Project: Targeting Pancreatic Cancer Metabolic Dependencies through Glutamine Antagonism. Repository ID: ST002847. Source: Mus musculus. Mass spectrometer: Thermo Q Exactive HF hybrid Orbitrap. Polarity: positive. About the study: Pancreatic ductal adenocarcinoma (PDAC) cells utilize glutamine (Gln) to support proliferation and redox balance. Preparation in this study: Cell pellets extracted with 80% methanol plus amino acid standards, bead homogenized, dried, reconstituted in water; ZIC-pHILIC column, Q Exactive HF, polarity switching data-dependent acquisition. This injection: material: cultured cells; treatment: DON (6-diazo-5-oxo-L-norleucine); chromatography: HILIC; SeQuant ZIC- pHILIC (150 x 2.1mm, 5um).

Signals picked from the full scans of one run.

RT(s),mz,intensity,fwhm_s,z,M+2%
654,259.3797,2.3e5,10,-,-
654,122.0073,2.3e5,13,-,-
654,537.1930,2.3e5,5,-,-
654,78.0938,2.2e5,14,-,-
654,121.9419,1.8e5,11,-,-
654,78.0675,1.8e5,10,-,-
654,166.0261,1.6e5,10,-,-
654,198.0970,1.5e5,10,-,-
654,503.0495,1.2e5,12,-,-
654,78.1172,1.1e5,14,-,-
654,93.7861,1.1e5,17,-,-
654,72.0558,1.1e5,11,-,-
654,78.0484,1.1e5,19,-,-
654,93.7854,1.0e5,22,-,-
654,78.0873,1.0e5,31,-,-
656,121.9983,2.6e5,8,-,-
656,78.0715,2.3e5,14,-,-
656,78.0769,2.3e5,14,-,-
656,446.1577,2.3e5,19,-,-
656,258.4032,2.2e5,13,-,-
656,137.0455,2.0e5,20,-,-
656,78.0945,1.7e5,10,-,-
656,78.0886,1.6e5,15,-,-
656,122.0041,1.3e5,19,-,-
656,78.0789,1.3e5,21,-,-
656,258.4116,1.1e5,13,-,-
656,78.0904,1.1e5,20,-,-
656,78.0528,8.6e4,22,-,-
657,121.9871,2.7e5,14,-,-
657,78.0948,2.6e5,11,-,-
657,132.1147,1.8e5,9,-,-
657,78.0801,1.7e5,19,-,-
657,121.9598,1.7e5,17,-,-
657,131.6142,1.6e5,17,-,-
657,487.7807,1.5e5,11,-,-
657,488.1361,1.4e5,12,-,-
657,216.8671,1.4e5,8,-,-
657,122.0216,1.2e5,26,-,-
657,121.9560,1.1e5,19,-,-
657,78.0382,1.1e5,22,-,-
657,87.2960,1.0e5,16,-,-
657,120.0417,1.0e5,16,-,-
657,78.0455,8.2e4,19,-,-
657,78.0265,8.0e4,22,-,-
659,78.0747,2.8e5,9,-,-
659,121.9940,2.3e5,9,-,-
659,78.0569,2.1e5,8,-,-
659,78.0495,2.0e5,11,-,-
659,78.0592,1.8e5,22,-,-
659,127.0501,1.7e5,22,-,-
659,122.0023,1.5e5,12,-,-
659,122.0170,1.5e5,17,-,-
659,121.9582,1.4e5,19,-,-
659,121.9813,1.3e5,20,-,-
659,71.0729,1.0e5,17,-,-
659,719.5753,9.6e4,19,-,-
659,93.7871,8.5e4,13,-,-
659,78.0654,8.4e4,23,-,-
659,104.6354,6.2e4,25,-,-
659,94.2864,5.9e4,14,-,-
660,469.1964,2.9e5,15,-,-
660,78.0634,2.8e5,16,-,-
660,187.0697,2.6e5,24,-,-
660,91.0587,2.5e5,8,-,-
660,121.9682,2.4e5,16,-,-
660,78.0503,2.2e5,11,-,-
660,78.0866,2.0e5,11,-,-
660,178.0584,2.0e5,9,-,-
660,78.0762,1.9e5,25,-,-
660,93.0452,1.6e5,23,-,-
660,122.0005,1.5e5,18,-,-
660,748.6148,1.5e5,20,-,-
660,78.0505,1.4e5,17,-,-
660,78.0383,1.2e5,12,-,-
660,121.9730,1.1e5,14,-,-
660,125.0712,1.1e5,16,-,-
660,78.0323,7.7e4,21,-,-
662,774.6347,2.6e5,112,-,-
662,487.9668,2.6e5,9,-,-
662,72.0561,2.5e5,11,-,-
662,405.2080,2.1e5,16,-,-
662,122.0323,1.7e5,19,-,-
662,102.0715,1.7e5,15,-,-
662,121.9446,1.6e5,9,-,-
662,745.5920,1.4e5,7,-,-
662,121.9954,1.4e5,21,-,-
662,605.1707,1.1e5,6,-,-
662,120.0893,9.4e4,15,-,-
662,88.0761,8.1e4,25,-,-
662,78.0975,7.4e4,15,-,-
662,105.2252,7.2e4,22,-,-
662,98.0604,6.8e4,12,-,-
663,296.0648,2.2e5,8,-,-
663,87.0794,2.1e5,15,-,-
663,349.0659,1.3e5,13,-,-
663,115.0503,1.1e5,16,-,-
663,78.0751,1.0e5,16,-,-
663,78.0890,9.2e4,15,-,-
663,166.0864,6.9e4,7,-,-
663,104.9296,6.2e4,15,-,-
665,78.0960,1.7e5,12,-,-
665,157.0738,1.6e5,14,-,-
665,100.0558,1.5e5,22,-,-
665,376.1743,1.3e5,18,-,-
665,258.1805,1.2e5,12,-,-
665,120.0422,1.1e5,6,-,-
665,770.6029,6.6e4,27,-,-
666,132.5417,1.3e5,5,-,-
666,131.6146,1.2e5,12,-,-
666,167.0921,1.1e5,21,-,-
666,165.0489,9.9e4,20,-,-
668,117.0822,1.4e5,12,-,-
668,768.1198,1.2e5,12,-,-
668,311.1226,1.0e5,10,-,-
668,243.0428,9.5e4,8,-,-
669,168.0683,1.8e5,6,-,-
669,206.0479,1.4e5,9,-,-
669,210.0550,9.8e4,9,-,-
669,131.0819,9.1e4,12,-,-
669,448.0279,6.0e4,10,-,-
669,128.0706,4.8e4,48,-,-
669,706.5365,4.6e4,45,-,-
670,758.5668,1.3e5,103,-,-
670,790.6196,8.6e4,14,-,-
670,794.6243,7.6e4,59,-,-
670,268.0360,7.4e4,11,-,-
670,228.1954,7.1e4,37,-,-
670,735.5706,6.0e4,24,-,-
670,144.0653,5.1e4,13,-,-
670,113.0711,4.9e4,37,-,-
670,124.0393,4.8e4,35,-,-
670,142.0861,4.7e4,204,-,-
670,241.1542,4.6e4,48,-,-
671,170.0576,2.3e5,17,-,-
671,230.0955,1.1e5,13,-,-
671,721.5911,1.0e5,81,-,-
671,233.0628,8.9e4,15,-,-
671,345.0768,4.7e4,9,-,-
671,416.2234,4.3e4,14,-,-
671,349.1164,4.1e4,28,-,-
673,212.0380,1.7e5,12,-,-
673,90.0398,1.1e5,10,-,-
673,815.6327,7.7e4,49,-,-
673,90.0713,7.2e4,12,-,-
673,91.0526,5.7e4,13,-,-
673,165.1274,5.4e4,9,-,-
673,211.9819,4.2e4,10,-,-
674,72.0815,1.1e5,33,-,-
674,88.0762,1.1e5,8,-,-
675,81.0453,7.2e4,69,-,-
675,385.0027,5.0e4,8,-,-
675,204.0556,4.6e4,13,-,-
675,810.5966,4.0e4,20,-,-
675,193.0945,3.4e4,6,-,-
678,121.9874,1.5e5,6,-,-
678,307.0253,5.4e4,9,-,-
678,212.8280,4.2e4,17,-,-
679,226.0792,9.2e4,10,-,-
679,462.1554,8.5e4,13,-,-
679,295.0325,6.0e4,9,-,-
679,198.0969,4.0e4,9,-,-
679,263.0733,3.7e4,13,-,-
679,204.0978,3.7e4,10,-,-
680,188.0376,7.2e4,11,-,-
680,133.0608,6.1e4,13,-,-
680,88.1126,4.8e4,25,-,-
680,484.1377,3.9e4,9,-,-
680,70.0658,3.6e4,41,-,-
682,122.0271,2.4e5,9,-,-
682,467.1356,1.1e5,13,-,-
682,406.1304,1.1e5,13,-,-
682,88.0762,1.0e5,7,-,-
682,289.0247,5.7e4,11,-,-
682,304.1607,4.9e4,15,-,-
682,768.5859,4.7e4,19,-,-
682,445.1632,4.6e4,16,-,-
682,351.0679,4.5e4,14,-,-
683,189.1232,1.0e5,11,-,-
685,158.1539,2.5e5,36,-,-
685,78.0613,1.1e5,8,-,-
685,330.1381,7.0e4,15,-,-
685,295.1014,5.5e4,11,-,-
685,361.1704,4.2e4,12,-,-
685,268.1032,3.9e4,39,-,-
685,405.1425,3.8e4,14,-,-
685,220.0815,3.8e4,10,-,-
685,251.1409,3.7e4,11,-,-
685,366.1383,3.5e4,12,-,-
686,541.1590,1.7e5,14,1,-
686,211.9829,5.3e4,42,-,-
686,151.0478,5.1e4,16,-,-
687,352.0536,1.4e5,15,-,-
687,92.0169,1.0e5,10,-,-
687,229.1180,8.5e4,18,-,-
687,659.1365,7.7e4,8,-,-
687,259.0917,3.8e4,19,-,-
689,130.0228,1.6e5,11,-,-
689,147.0436,1.5e5,11,-,-
689,307.9938,8.7e4,16,-,-
689,172.1159,8.1e4,43,-,-
689,329.0041,5.5e4,45,-,-
689,171.1378,4.5e4,25,-,-
689,84.0309,3.7e4,13,-,-
689,112.0230,3.7e4,8,-,-
690,121.9684,1.1e5,7,-,-
690,122.0131,9.8e4,7,-,-
690,374.0356,6.5e4,12,-,-
690,129.9961,5.3e4,11,-,-
691,637.1546,1.5e5,11,1,-
691,332.0677,1.2e5,20,-,-
691,78.0732,1.1e5,8,-,-
691,78.0618,1.1e5,9,-,-
691,245.0585,8.4e4,12,-,-
691,116.0167,5.4e4,12,-,-
691,130.4018,4.0e4,11,-,-
691,146.6548,4.0e4,12,-,-
691,225.0532,3.8e4,15,-,-
691,309.3756,3.7e4,13,-,-
691,306.8132,3.6e4,12,-,-
691,147.4995,3.6e4,11,-,-
691,129.6993,3.5e4,11,-,-
691,211.4241,3.5e4,33,-,-
693,615.1727,2.3e5,11,1,-
693,148.0735,2.2e5,13,-,-
693,162.0218,1.8e5,13,-,-
693,122.0118,1.4e5,8,-,-
693,76.0222,1.2e5,17,-,-
693,78.0846,1.1e5,8,-,-
693,100.0219,1.0e5,17,-,-
693,88.0761,9.2e4,8,-,-
693,142.0320,8.6e4,23,-,-
693,386.0664,8.5e4,19,-,-
693,131.1623,4.5e4,25,-,-
693,272.1708,4.4e4,23,-,-
694,121.9891,1.8e5,7,-,-
694,145.9855,1.6e5,35,-,-
694,219.0979,9.8e4,12,-,-
694,361.1818,7.9e4,13,-,-
694,213.1230,6.3e4,28,-,-
694,112.0395,5.9e4,20,-,-
694,76.0215,3.6e4,19,-,-
695,358.1630,1.3e5,15,-,-
695,130.0238,1.2e5,11,-,-
695,147.0448,1.1e5,9,-,-
695,291.0636,9.8e4,17,-,-
695,131.0469,9.7e4,16,-,-
695,308.1907,8.2e4,14,-,-
695,137.0459,6.9e4,16,-,-
695,290.0798,4.8e4,15,-,-
695,88.0221,4.4e4,12,-,-
695,96.0642,4.1e4,22,-,-
695,96.0448,3.8e4,38,-,-
695,217.1071,3.5e4,21,-,-
697,121.9906,1.8e5,11,-,-
697,78.0739,1.2e5,7,-,-
697,171.1491,1.1e5,134,-,-
697,487.9674,8.1e4,8,-,-
697,477.0686,6.1e4,20,-,-
697,172.0798,5.0e4,16,-,-
697,193.1334,3.9e4,21,-,-
697,270.3150,3.8e4,29,-,-
698,78.0852,1.3e5,12,-,-
698,134.0447,8.6e4,13,-,-
698,820.6403,5.2e4,41,-,-
698,190.0709,4.7e4,10,-,-
698,125.1074,4.2e4,30,-,-
698,160.1807,4.1e4,36,-,-
699,117.0660,9.7e4,15,-,-
699,233.0763,7.2e4,13,-,-
699,99.0556,6.6e4,34,-,-
699,212.2065,5.3e4,38,-,-
699,276.1547,5.2e4,16,-,-
699,251.0362,5.1e4,7,-,-
699,683.1334,3.5e4,5,-,-
701,72.0451,1.1e5,13,-,-
701,88.0762,1.0e5,9,-,-
701,301.1422,5.9e4,12,-,-
701,228.1955,5.9e4,18,-,-
701,108.0116,5.5e4,10,-,-
701,167.0483,5.3e4,10,-,-
702,168.0688,1.4e5,75,-,-
702,245.0763,3.5e4,5,-,-
703,487.9593,5.8e4,12,-,-
703,398.0319,5.6e4,8,-,-
703,523.0459,4.0e4,5,-,-
705,148.0041,2.0e5,16,-,-
706,87.0558,1.4e5,12,-,-
706,78.0623,1.2e5,17,-,-
706,78.0731,8.9e4,16,-,-
706,365.1045,5.5e4,17,-,-
706,484.1049,4.3e4,12,-,-
706,116.0345,4.1e4,8,-,-
707,118.0864,2.8e5,11,-,-
707,155.0427,2.5e5,10,-,-
707,212.0380,1.6e5,27,-,-
707,78.0604,1.3e5,26,-,-
707,425.0427,9.3e4,36,-,-
707,100.0760,8.2e4,12,-,-
707,101.0601,7.6e4,12,-,-
707,263.0732,7.3e4,8,-,-
707,470.1425,6.5e4,12,-,-
707,78.0954,6.1e4,40,-,-
707,400.2430,5.9e4,57,-,-
707,237.9107,5.0e4,27,-,-
707,204.0866,4.9e4,15,-,-
707,333.1758,4.3e4,8,-,-
707,782.5648,3.6e4,16,-,-
707,243.2064,3.6e4,25,-,-
707,190.1075,3.5e4,37,-,-
709,169.9858,2.0e5,15,-,-
709,815.6973,1.4e5,68,-,-
709,131.0469,1.3e5,11,-,-
709,78.0848,1.1e5,11,-,-
709,226.0375,1.0e5,11,-,-
709,202.0705,1.0e5,14,-,-
709,212.2067,6.3e4,11,-,-
709,148.0811,4.6e4,11,-,-
709,812.6130,3.9e4,13,-,-
710,170.0424,2.6e5,11,-,-
710,568.1829,2.2e5,10,1,-
710,131.0339,2.1e5,10,-,-
710,78.0734,1.8e5,5,-,-
710,212.1512,1.8e5,29,-,-
710,122.0119,1.7e5,20,-,-
710,78.0845,1.4e5,15,-,-
710,78.0622,1.4e5,5,-,-
710,306.1283,1.3e5,11,-,-
710,194.0843,1.2e5,49,-,-
710,148.1256,1.2e5,10,-,-
710,84.0588,7.8e4,11,-,-
710,147.6346,7.0e4,11,-,-
710,249.1074,6.8e4,11,-,-
710,328.1104,6.5e4,8,-,-
710,546.2008,6.2e4,8,-,-
710,147.6689,6.0e4,10,-,-
710,148.4534,6.0e4,7,-,-
710,138.0549,5.5e4,23,-,-
710,212.8284,5.0e4,19,-,-
710,693.2550,4.8e4,5,-,-
710,152.0318,4.4e4,10,-,-
710,177.0901,4.1e4,7,-,-
710,692.5567,4.0e4,49,-,-
711,121.9894,2.8e5,11,-,-
711,813.6819,2.8e5,116,1,-
711,107.0656,2.5e5,11,-,-
711,85.0290,2.5e5,11,-,-
711,121.9673,1.9e5,14,-,-
711,80.0501,1.4e5,13,-,-
711,153.0770,1.3e5,11,-,-
711,184.1169,1.2e5,8,-,-
711,85.0420,1.2e5,11,-,-
711,153.0708,1.1e5,10,-,-
711,412.1115,8.1e4,8,-,-
711,703.5719,7.8e4,14,1,-
711,204.1342,7.2e4,11,-,-
711,331.0690,6.4e4,11,-,-
711,749.6223,6.3e4,7,-,-
711,800.6500,6.1e4,39,-,-
711,78.0954,5.9e4,28,-,-
711,759.5707,5.9e4,71,-,-
711,79.0423,5.8e4,15,-,-
711,112.9999,4.4e4,10,-,-
711,146.1651,3.8e4,42,-,-
713,192.0241,2.2e5,13,-,-
713,329.1920,2.1e5,18,-,-
713,78.0503,6.0e4,36,-,-
713,810.5989,5.9e4,11,-,-
713,211.9833,4.8e4,77,-,-
714,367.0865,1.0e5,7,-,-
714,148.1261,9.0e4,6,-,-
714,147.9957,8.1e4,11,-,-
714,359.1474,6.8e4,10,-,-
714,148.4875,6.3e4,11,-,-
714,353.0506,6.0e4,8,-,-
714,204.0871,5.7e4,6,-,-
714,78.0400,4.9e4,21,-,-
714,130.9665,3.7e4,38,-,-
716,184.1633,2.3e5,8,-,-
716,78.0744,2.1e5,13,-,-
716,148.0920,1.4e5,11,-,-
716,122.0353,7.7e4,28,-,-
716,121.9986,7.5e4,36,-,-
716,184.1392,6.4e4,10,-,-
716,488.1429,5.7e4,17,-,-
716,378.0132,3.7e4,8,-,-
717,122.0127,2.2e5,22,-,-
717,184.6636,2.0e5,23,-,-
717,513.1372,1.5e5,17,-,-
717,212.1494,1.0e5,13,-,-
717,78.0733,9.9e4,13,-,-
717,184.0320,9.2e4,13,-,-
717,375.0888,8.1e4,10,-,-
717,173.0915,4.7e4,11,-,-
719,78.0857,2.1e5,14,-,-
719,184.2501,1.2e5,12,-,-
719,353.1076,7.8e4,10,-,-
719,122.0081,5.5e4,26,-,-
719,183.9247,5.2e4,7,-,-
719,71.0732,4.6e4,14,-,-
720,417.1415,1.6e5,13,-,-
